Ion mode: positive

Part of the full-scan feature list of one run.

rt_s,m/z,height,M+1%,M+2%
304,130.011,8.1e0,-,-
304,594.284,1.9e1,-,-
304,182.999,1.1e1,-,-
305,130.972,3.6e1,-,-
305,579.170,3.0e1,-,-
305,159.969,9.1e0,-,-
305,351.085,7.1e0,-,-
306,102.096,2.6e1,-,-
307,111.518,5.1e0,-,-
307,595.196,2.6e1,-,-
307,112.022,1.6e1,-,-
307,303.903,6.1e0,-,-
307,149.957,4.6e0,-,-
308,191.155,1.6e1,-,-
309,107.078,5.1e0,-,-
309,799.191,3.7e1,34,-
309,802.229,2.0e1,-,-
310,639.201,3.1e1,-,-
311,137.979,7.1e0,-,-
311,130.016,6.1e0,-,-
311,311.136,5.1e0,-,-
312,112.019,1.7e1,-,-
313,209.161,1.0e1,-,-
313,140.004,4.7e0,-,-
314,263.985,1.4e1,-,-
314,100.513,1.0e1,-,-
315,158.006,1.1e1,-,-
315,452.020,7.1e0,-,-
315,155.003,3.1e1,-,-
315,115.974,1.7e1,-,-
316,130.970,2.9e1,-,-
316,201.016,2.0e1,-,-
316,117.965,6.1e0,-,-
318,589.094,2.2e1,-,-
318,592.060,4.3e1,-,-
318,1040.183,2.9e1,-,-
319,590.092,2.1e1,-,-
319,522.262,1.6e1,-,-
320,111.992,8.1e0,-,-
321,112.022,1.8e1,-,-
321,186.963,2.4e1,-,-
321,195.149,1.0e1,-,-
322,142.967,1.1e1,-,-
322,128.957,4.1e1,-,-
322,520.233,1.2e1,-,-
322,102.018,5.1e0,-,-
323,155.007,3.5e1,-,-
323,112.018,2.1e1,-,-
323,143.963,9.1e0,-,-
323,772.220,4.9e0,-,-
326,182.988,1.5e1,-,-
327,102.096,2.9e1,-,-
327,143.967,7.1e0,-,-
328,155.004,3.2e1,-,-
328,141.001,7.1e0,-,-
329,139.967,8.1e0,-,-
329,509.145,9.1e0,-,-
330,331.091,2.4e1,-,-
330,171.102,5.1e0,-,-
331,186.965,2.6e1,-,-
331,112.019,2.3e1,-,-
331,138.981,5.1e0,-,-
332,775.193,7.1e0,-,-
333,715.202,3.4e1,-,-
333,155.004,2.9e1,-,-
334,801.237,3.2e1,-,-
334,285.167,8.1e0,-,-
334,112.965,1.0e1,-,-
335,111.989,1.7e1,-,-
335,596.328,5.1e0,-,-
335,595.294,1.5e1,-,-
335,771.209,1.1e1,-,-
335,149.964,5.1e0,-,-
337,185.996,2.4e1,-,-
338,115.973,1.1e1,-,-
338,145.975,4.9e0,-,-
338,145.935,8.6e0,-,-
339,110.020,1.5e1,-,-
339,156.973,6.1e0,-,-
339,110.023,1.7e1,-,-
339,142.962,1.0e1,-,-
340,140.955,5.1e0,-,-
340,659.176,3.0e1,37,-
341,186.966,2.8e1,-,-
341,169.985,1.4e1,-,-
341,114.976,8.6e0,-,-
342,111.025,4.1e1,-,-
342,179.073,7.1e0,-,-
343,112.982,6.1e0,-,-
343,102.136,5.1e0,-,-
344,771.220,4.1e1,-,-
344,100.513,1.2e1,-,-
344,115.969,1.1e1,-,-
344,145.934,1.1e1,-,-
344,130.007,4.1e0,-,-
344,107.074,4.1e0,-,-
345,111.525,8.1e0,-,-
345,236.164,6.1e0,-,-
345,113.014,4.1e0,-,-
346,158.010,1.2e1,-,-
346,111.517,6.1e0,-,-
346,137.981,4.1e0,-,-
346,155.007,3.4e1,-,-
346,159.971,8.6e0,-,-
347,213.158,1.0e1,-,-
347,112.516,4.1e0,-,-
348,156.970,6.1e0,-,-
348,126.965,6.1e0,-,-
349,110.024,1.6e1,-,-
349,202.022,5.1e0,-,-
349,130.972,3.8e1,-,-
349,155.998,5.5e0,-,-
350,155.004,2.9e1,-,-
351,111.986,1.7e1,-,-
351,210.029,1.5e1,-,-
352,112.019,2.7e1,-,-
353,158.002,8.1e0,-,-
353,143.971,7.1e0,-,-
353,139.996,6.1e0,-,-
353,125.967,5.1e0,-,-
354,236.172,9.1e0,-,-
354,130.970,3.7e1,-,-
354,115.968,1.4e1,-,-
354,121.034,1.2e1,-,-
355,128.958,4.1e1,-,-
355,142.965,8.1e0,-,-
355,130.015,6.2e0,-,-
355,111.521,8.1e0,-,-
356,107.078,6.1e0,-,-
356,155.008,3.9e1,-,-
356,141.000,5.7e0,-,-
357,100.513,1.4e1,-,-
357,341.162,8.1e0,-,-
358,158.007,1.3e1,-,-
358,145.948,6.6e0,-,-
358,112.023,2.1e1,-,-
359,110.022,2.0e1,-,-
359,130.970,4.2e1,-,-
359,111.990,1.4e1,-,-
360,201.011,2.8e1,-,-
362,469.129,1.6e1,-,-
362,303.891,5.1e0,-,-
363,130.975,2.7e1,-,-
364,700.196,1.5e1,-,-
364,155.006,3.8e1,-,-
365,661.237,7.1e0,-,-
366,112.971,1.0e1,-,-
366,142.964,8.2e0,-,-
366,114.963,6.1e0,-,-
367,131.976,4.1e0,-,-
368,241.891,1.0e1,-,-
368,258.886,6.1e0,-,-
368,102.095,2.9e1,-,-
368,201.010,2.7e1,-,-
368,158.010,1.2e1,-,-
368,109.022,4.1e0,-,-
369,156.977,1.0e1,-,-
369,102.031,5.1e0,-,-
370,110.525,4.1e0,-,-
370,223.990,5.1e0,-,-
372,182.994,2.0e1,-,-
372,171.997,1.1e1,-,-
372,111.518,6.1e0,-,-
372,100.019,6.1e0,-,-
373,557.173,2.9e1,-,-
373,112.524,7.1e0,-,-
374,115.971,1.3e1,-,-
375,100.513,1.5e1,-,-
376,186.962,3.5e1,-,-
376,117.968,6.1e0,-,-
376,137.973,6.1e0,-,-
376,155.002,3.2e1,-,-
376,145.937,9.1e0,-,-
377,689.216,3.0e1,-,-
377,509.148,1.0e1,-,-
378,430.148,2.6e1,-,-
378,481.324,2.7e1,-,-
378,112.022,2.7e1,-,-
379,301.259,1.9e1,-,-
380,128.954,3.2e1,-,-
380,155.007,4.3e1,-,-
380,115.971,1.6e1,-,-
380,1705.518,5.1e0,-,-
381,714.299,1.1e1,-,-
382,102.509,4.1e0,-,-
382,111.983,1.5e1,-,-
383,892.197,6.1e0,-,-
383,117.945,4.6e0,-,-
383,547.307,1.8e1,-,-
383,149.958,7.1e0,-,-
384,177.059,1.5e1,-,-
384,255.223,1.2e1,-,-
384,803.254,5.1e0,-,-
384,801.220,3.8e1,-,-
384,778.245,2.1e1,62,-
384,556.176,1.4e1,-,-
385,112.017,3.2e1,-,-
385,303.895,7.1e0,-,-
386,111.985,1.9e1,-,-
386,873.189,2.7e1,-,-
